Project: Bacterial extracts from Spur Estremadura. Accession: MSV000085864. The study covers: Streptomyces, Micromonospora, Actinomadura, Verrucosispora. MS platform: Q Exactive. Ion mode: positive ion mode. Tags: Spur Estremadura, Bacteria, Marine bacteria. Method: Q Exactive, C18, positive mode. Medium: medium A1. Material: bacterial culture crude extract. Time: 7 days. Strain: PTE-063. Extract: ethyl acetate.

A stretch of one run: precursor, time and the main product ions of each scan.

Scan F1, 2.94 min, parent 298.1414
++++ (above 60% of base peak)	253.0835 179.0104
+++ (25-60%)	225.0522 197.0210
++ (5-25%)	207.0418 122.9844
+ (below 5%)	235.0727 160.9995

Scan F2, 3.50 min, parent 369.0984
++++ (above 60% of base peak)	253.9983
++ (5-25%)	328.0717 272.0094 226.0039 210.0084 90.9771
+ (below 5%)	346.0804 310.0612 306.1163 306.0811 296.0438 282.0660 228.0195 158.9646 154.0739 153.0666

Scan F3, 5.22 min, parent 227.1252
++++ (above 60% of base peak)	227.1249
+++ (25-60%)	209.1535 90.9771
++ (5-25%)	158.9639
+ (below 5%)	162.9261 161.9691 153.0911 117.9800 114.9565 86.0969 86.0606

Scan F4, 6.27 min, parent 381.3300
++++ (above 60% of base peak)	381.3295
++ (5-25%)	363.3170 145.0429 129.0482
+ (below 5%)	365.2976 347.2886 306.0405 306.0100 305.9656 300.2323 218.7638 164.0037 131.0275 113.0170 91.9834 88.9982

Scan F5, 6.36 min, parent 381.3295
++++ (above 60% of base peak)	381.3294
++ (5-25%)	363.3192 145.0427 129.0479
+ (below 5%)	365.2980 347.2888 345.2711 340.1576 306.0804 306.0518 131.0271 126.0061 113.0168 103.9704

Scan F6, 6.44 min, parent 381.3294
++++ (above 60% of base peak)	381.3296
++ (5-25%)	363.3189 145.0428 129.0480
+ (below 5%)	365.2988 355.8191 347.2881 306.0811 306.0529 147.0225 131.0274 122.8512 113.0169

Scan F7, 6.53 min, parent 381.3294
++++ (above 60% of base peak)	381.3294
++ (5-25%)	363.3190 145.0427 129.0479
+ (below 5%)	365.2984 347.2884 323.1599 306.0443 147.0221 131.0273 113.0167

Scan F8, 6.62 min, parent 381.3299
++++ (above 60% of base peak)	381.3295
++ (5-25%)	145.0429 129.0480
+ (below 5%)	365.2986 363.3186 347.2881 335.0134 315.0492 147.0228 131.0273 113.0168

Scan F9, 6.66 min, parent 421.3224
++++ (above 60% of base peak)	150.0267 149.0233
+++ (25-60%)	151.0284 86.1051 85.1017
+ (below 5%)	306.0442 306.0154 169.0394 168.0374 167.0342 127.1485 90.9773 87.1086 80.9487

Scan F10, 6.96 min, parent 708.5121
++++ (above 60% of base peak)	663.4545 495.2666
+++ (25-60%)	607.3905 551.3287 439.2034 383.1405
++ (5-25%)	495.3386 327.0778 306.0216 305.9939 305.9644
+ (below 5%)	671.9506 275.3147 240.8637 236.9460 221.9858 186.8765 183.9215

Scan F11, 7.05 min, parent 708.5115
++++ (above 60% of base peak)	607.3909 495.2660
+++ (25-60%)	663.4542 551.3287 439.2035 383.1414
++ (5-25%)	327.0780
+ (below 5%)	671.7189 603.6785 398.9335 378.3546 345.0880 302.7610 159.9984 77.9666

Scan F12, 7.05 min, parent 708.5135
++++ (above 60% of base peak)	495.2657
+++ (25-60%)	663.4533 607.3915 551.3284 439.2031
++ (5-25%)	383.1407 327.0762 305.9855 305.9555
+ (below 5%)	524.2576 514.4841 439.1444 406.8726 306.0136 175.9023 123.9038

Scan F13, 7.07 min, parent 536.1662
++++ (above 60% of base peak)	299.0616
+++ (25-60%)	167.0554
++ (5-25%)	415.0379 359.0279 344.9769 283.0281 281.0504 239.0942 225.0438 149.0449 91.0580
+ (below 5%)	503.1061 223.0639 221.0848

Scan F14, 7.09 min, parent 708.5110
++++ (above 60% of base peak)	495.2659
+++ (25-60%)	663.4534 607.3914 551.3290 439.2030 383.1414
++ (5-25%)	327.0782 305.9839 305.9525
+ (below 5%)	708.5083 604.1290 355.0783 341.0020 306.0131 305.9186 290.3162 244.2231 133.0804 87.0449

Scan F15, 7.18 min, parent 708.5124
++++ (above 60% of base peak)	495.2662
+++ (25-60%)	663.4529 607.3911 551.3290 439.2043 383.1411
++ (5-25%)	708.5099 495.1989 327.0772 273.0174
+ (below 5%)	505.1275 323.8209 311.0268 206.0679 85.1012 82.0903

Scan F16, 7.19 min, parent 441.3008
++++ (above 60% of base peak)	441.3036
++ (5-25%)	396.2521 315.1562 305.9677 305.9354 198.9907 99.0083 82.9532
+ (below 5%)	348.0503 94.8775

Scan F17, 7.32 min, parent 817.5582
++++ (above 60% of base peak)	469.3287
+++ (25-60%)	371.2192
++ (5-25%)	329.1722 189.0156
+ (below 5%)	171.0051

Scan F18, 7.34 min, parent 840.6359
++++ (above 60% of base peak)	149.0235
++ (5-25%)	167.0338 85.1015
+ (below 5%)	628.6862 575.1949 447.3499 307.1902 305.9903 305.9605 305.9320 305.9038 293.8101 223.0959 218.9397 141.1638

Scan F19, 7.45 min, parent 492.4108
++++ (above 60% of base peak)	149.0234
++ (5-25%)	305.9240 167.0340 85.1018
+ (below 5%)	305.9539 305.8949 196.1340 107.0860 96.9703

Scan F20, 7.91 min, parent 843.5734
++++ (above 60% of base peak)	439.2818 427.2820
++ (5-25%)	315.1564
+ (below 5%)	189.0157 171.0051

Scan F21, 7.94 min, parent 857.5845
++++ (above 60% of base peak)	441.2973 439.2818
++ (5-25%)	440.2845 315.1568
+ (below 5%)	815.7007 712.2380 305.9548 305.9269 305.8969 189.0158 171.0049

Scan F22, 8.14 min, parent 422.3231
++++ (above 60% of base peak)	151.0282 150.0267 149.0233 85.1017
+++ (25-60%)	152.0310 86.1050
++ (5-25%)	169.0387 168.0371 87.1082
+ (below 5%)	296.1829 295.1809 170.0423 167.0341 128.1515 127.1481

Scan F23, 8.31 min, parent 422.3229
++++ (above 60% of base peak)	151.0283 150.0267 149.0233 85.1017
+++ (25-60%)	152.0311 86.1050
++ (5-25%)	87.1083
+ (below 5%)	169.0386 168.0376 167.0339 128.1515 127.1484

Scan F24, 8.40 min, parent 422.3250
++++ (above 60% of base peak)	151.0283 150.0267 149.0233
+++ (25-60%)	152.0310 85.1017
++ (5-25%)	86.1050
+ (below 5%)	169.0383 128.1516 127.1479 87.1084

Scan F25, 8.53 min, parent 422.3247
++++ (above 60% of base peak)	151.0283 150.0267 149.0234
+++ (25-60%)	152.0311 85.1018
++ (5-25%)	86.1050
+ (below 5%)	87.1082

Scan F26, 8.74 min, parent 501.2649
++++ (above 60% of base peak)	441.2972 82.9455
+++ (25-60%)	483.2586
++ (5-25%)	443.3014 305.9264 305.8977 305.8701 229.8591 219.9106 83.0608 80.9485

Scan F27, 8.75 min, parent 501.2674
++++ (above 60% of base peak)	501.2721
+++ (25-60%)	441.2985 82.9455
++ (5-25%)	483.2620 305.9294 305.9007 305.8724 83.0612 80.9487
+ (below 5%)	446.3372 443.2991 330.0825

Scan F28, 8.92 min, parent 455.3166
++++ (above 60% of base peak)	455.3156
++ (5-25%)	390.8870 305.9055 305.8759 305.8454 149.0236 90.9769 89.0029

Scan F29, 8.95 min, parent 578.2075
++++ (above 60% of base peak)	578.2072
+++ (25-60%)	555.2168 532.2018
++ (5-25%)	564.1912 551.2206 550.2105 537.2063 503.1602 348.0399 330.0276
+ (below 5%)	573.2283 546.1785 534.2188 530.1848 517.1789 514.1877 504.2105 449.1159 442.3021 420.8700 376.0324 370.0632 343.0320 331.0366 325.0499 321.0491 320.0465 320.0107 307.0387 302.0326 271.0382 138.1490 80.9750

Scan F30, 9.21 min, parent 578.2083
++++ (above 60% of base peak)	578.2082 532.2012
++ (5-25%)	564.1871 551.2199 550.2151 534.2135 504.2047 330.0271 305.9170 305.8835 305.8453
+ (below 5%)	530.1877 261.9153 182.8628 107.1120 82.0912

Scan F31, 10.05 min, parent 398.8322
++++ (above 60% of base peak)	90.9772
++ (5-25%)	305.9658 305.9295
+ (below 5%)	330.8455 305.8858 194.9369
